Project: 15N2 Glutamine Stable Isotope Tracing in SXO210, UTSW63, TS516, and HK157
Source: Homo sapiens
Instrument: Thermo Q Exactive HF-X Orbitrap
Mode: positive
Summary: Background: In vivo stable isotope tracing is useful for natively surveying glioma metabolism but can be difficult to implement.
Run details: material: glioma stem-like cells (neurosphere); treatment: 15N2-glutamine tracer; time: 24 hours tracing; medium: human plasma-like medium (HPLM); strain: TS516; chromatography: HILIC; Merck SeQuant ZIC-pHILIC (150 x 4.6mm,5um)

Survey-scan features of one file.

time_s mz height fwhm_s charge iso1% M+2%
234 170.128 3.4e5 63 - - -
235 224.908 4.6e4 77 - - -
235 151.096 4.3e4 46 - - -
235 246.243 2.8e4 12 - - -
236 200.237 1.1e5 53 - - -
236 90.074 4.6e4 89 - - -
237 126.970 3.5e4 27 - - -
239 176.037 6.0e4 16 - - -
239 252.048 3.6e4 13 - - -
241 171.149 5.1e5 9 - - -
241 153.063 3.3e5 68 - - -
241 110.060 3.2e4 48 - - -
241 222.088 2.8e4 14 - - -
242 174.112 1.5e5 22 - - -
245 246.162 4.5e4 11 - - -
245 85.051 3.7e4 11 - - -
245 314.180 3.6e4 12 - - -
245 139.111 3.4e4 113 - - -
245 419.268 3.4e4 6 - - -
245 763.527 3.0e4 26 - - -
246 171.149 5.0e5 5 - - -
246 100.112 1.0e5 25 - - -
246 187.096 5.3e4 18 - - -
246 116.027 5.0e4 70 - - -
248 114.073 1.6e5 173 - - -
248 118.146 5.2e4 13 - - -
248 118.126 4.6e4 13 - - -
249 93.021 3.0e4 50 - - -
250 226.190 1.3e5 181 - - -
251 202.179 7.6e4 12 - - -
251 252.048 3.4e4 15 - - -
251 129.065 3.1e4 15 - - -
252 87.044 1.5e5 6 - - -
252 246.098 4.7e4 22 - - -
252 261.126 4.3e4 15 - - -
252 246.179 3.5e4 13 - - -
253 97.076 1.2e5 20 - - -
253 246.175 1.0e5 11 - - -
253 115.086 5.8e4 9 - - -
255 137.058 2.2e5 5 - - -
255 239.174 1.6e5 15 1 18 -
256 161.128 5.8e4 8 - - -
256 259.201 4.1e4 8 - - -
257 244.153 4.9e4 15 - - -
257 211.136 2.8e4 34 - - -
258 195.943 4.2e4 9 - - -
258 218.138 4.2e4 12 - - -
258 274.091 3.5e4 21 - - -
259 296.168 6.5e4 9 - - -
259 191.102 6.3e4 12 - - -
259 297.082 3.0e4 8 - - -
259 238.092 2.9e4 8 - - -
259 154.122 2.8e4 22 - - -
259 146.081 2.8e4 26 - - -
260 268.107 1.4e5 8 - - -
260 268.186 8.0e4 15 - - -
260 213.122 4.4e4 11 - - -
260 85.039 4.3e4 15 - - -
260 312.142 3.4e4 7 - - -
260 279.154 3.3e4 11 - - -
260 269.183 3.2e4 12 - - -
260 211.917 3.0e4 11 - - -
262 312.110 6.6e4 11 - - -
262 202.216 3.8e4 47 - - -
262 373.073 3.4e4 7 - - -
262 179.969 3.1e4 8 - - -
262 128.081 3.0e4 15 - - -
263 86.096 4.7e5 15 - - -
263 372.076 9.0e4 11 - - -
263 657.232 6.3e4 30 - - -
263 272.091 5.6e4 12 - - -
263 294.099 3.6e4 14 - - -
263 313.106 3.1e4 8 - - -
263 182.117 3.0e4 10 - - -
264 186.123 1.1e5 29 - - -
264 240.120 4.1e4 12 - - -
264 672.406 3.7e4 11 - - -
264 181.993 3.1e4 14 - - -
265 116.107 5.9e4 10 - - -
265 377.144 5.8e4 18 - - -
265 74.060 5.6e4 54 - - -
265 297.141 3.8e4 7 - - -
265 306.241 3.3e4 14 - - -
266 268.094 1.0e5 12 - - -
266 224.839 8.7e4 8 - - -
266 369.121 5.3e4 24 - - -
266 144.101 5.0e4 16 - - -
266 166.086 4.6e4 37 - - -
266 268.127 3.6e4 12 - - -
266 119.035 3.6e4 14 - - -
266 136.091 3.2e4 11 - - -
267 124.112 3.1e5 10 - - -
267 104.107 1.7e5 16 - - -
267 270.109 5.8e4 13 - - -
267 232.141 4.0e4 9 - - -
269 107.085 1.7e5 12 - - -
269 96.921 1.6e5 148 - - -
269 173.080 1.3e5 12 - - -
269 268.023 8.5e4 15 - - -
269 246.180 8.2e4 8 - - -
269 109.101 4.6e4 33 - - -
269 97.101 3.1e4 10 - - -
270 248.065 2.0e5 10 - - -
270 153.090 1.4e5 10 - - -
270 176.037 1.3e5 9 - - -
270 135.080 1.1e5 13 - - -
270 277.071 8.8e4 6 - - -
270 258.107 8.0e4 15 - - -
270 355.068 6.2e4 36 - - -
270 276.983 5.1e4 10 - - -
270 320.872 4.5e4 20 - - -
270 118.068 2.8e4 8 - - -
271 148.042 3.1e5 10 - - -
271 125.096 1.7e5 9 - - -
271 185.164 1.0e5 40 - - -
271 84.044 9.5e4 56 - - -
271 228.081 8.6e4 8 - - -
271 254.135 7.8e4 12 - - -
271 275.109 7.5e4 10 - - -
271 257.999 7.1e4 28 - - -
271 250.024 3.5e4 9 - - -
272 114.088 4.4e5 9 - - -
272 114.059 1.7e5 12 - - -
272 114.062 1.1e5 5 - - -
272 118.065 6.9e4 12 - - -
272 253.127 6.8e4 10 - - -
272 114.075 6.2e4 10 - - -
272 222.083 6.1e4 22 - - -
272 262.110 5.3e4 16 - - -
272 180.101 5.3e4 13 - - -
272 270.154 4.0e4 9 - - -
272 291.082 3.9e4 5 - - -
272 172.107 3.7e4 12 - - -
272 293.044 3.2e4 9 - - -
273 301.186 8.2e4 7 - - -
273 226.158 7.6e4 13 - - -
273 232.165 7.5e4 8 - - -
273 232.176 4.8e4 10 - - -
273 190.107 4.7e4 38 - - -
274 232.160 3.2e5 13 - - -
274 344.120 6.7e4 9 - - -
274 96.927 4.0e4 9 - - -
274 236.072 3.6e4 16 - - -
274 292.226 3.5e4 15 - - -
274 323.167 3.5e4 6 - - -
276 115.063 3.0e5 9 - - -
276 212.175 1.0e5 45 - - -
276 249.106 7.5e4 6 - - -
276 140.985 5.3e4 30 - - -
276 77.623 3.3e4 16 - - -
277 112.895 2.1e5 109 - - -
277 224.840 1.2e5 12 - - -
277 172.119 9.5e4 13 - - -
277 160.096 8.0e4 5 - - -
277 154.020 7.8e4 8 - - -
277 98.918 6.3e4 24 - - -
277 93.044 4.0e4 10 - - -
277 76.039 3.8e4 116 - - -
277 241.203 3.1e4 6 - - -
277 159.112 3.0e4 19 - - -
278 132.065 9.4e4 16 - - -
278 276.179 7.4e4 19 - - -
278 158.029 5.6e4 6 - - -
278 228.231 5.3e4 41 - - -
278 150.076 4.9e4 15 - - -
278 235.079 4.9e4 43 - - -
279 335.173 1.4e5 7 - - -
279 222.109 1.1e5 5 1 26 -
279 223.063 8.9e4 10 - - -
279 164.091 8.3e4 10 - - -
279 194.997 5.2e4 6 - - -
279 338.883 4.5e4 26 - - -
279 222.133 3.2e4 13 - - -
279 77.622 3.2e4 13 - - -
279 115.094 3.0e4 12 - - -
280 355.171 7.3e4 7 - - -
280 87.055 5.7e4 28 - - -
280 367.030 4.6e4 12 - - -
280 345.048 3.3e4 8 - - -
280 153.138 2.9e4 43 - - -
281 282.052 4.5e5 10 1 9 8
281 266.079 3.7e5 9 1 12 -
281 366.150 1.8e5 7 - - -
281 178.122 1.5e5 64 1 16 -
281 465.204 1.2e5 9 - - -
281 186.221 9.3e4 17 - - -
281 372.099 4.1e4 29 - - -
281 433.202 3.6e4 6 - - -
281 762.589 2.8e4 29 - - -
283 140.037 4.9e5 12 - - -
283 280.168 3.0e5 8 - - -
283 210.079 1.7e5 14 - - -
283 242.113 1.5e5 9 - - -
283 443.222 8.0e4 7 - - -
283 280.068 5.6e4 10 - - -
283 145.133 5.4e4 14 - - -
283 122.043 4.4e4 6 - - -
283 227.149 3.8e4 9 - - -
283 172.096 2.9e4 14 - - -
284 171.112 4.6e5 92 1 9 -
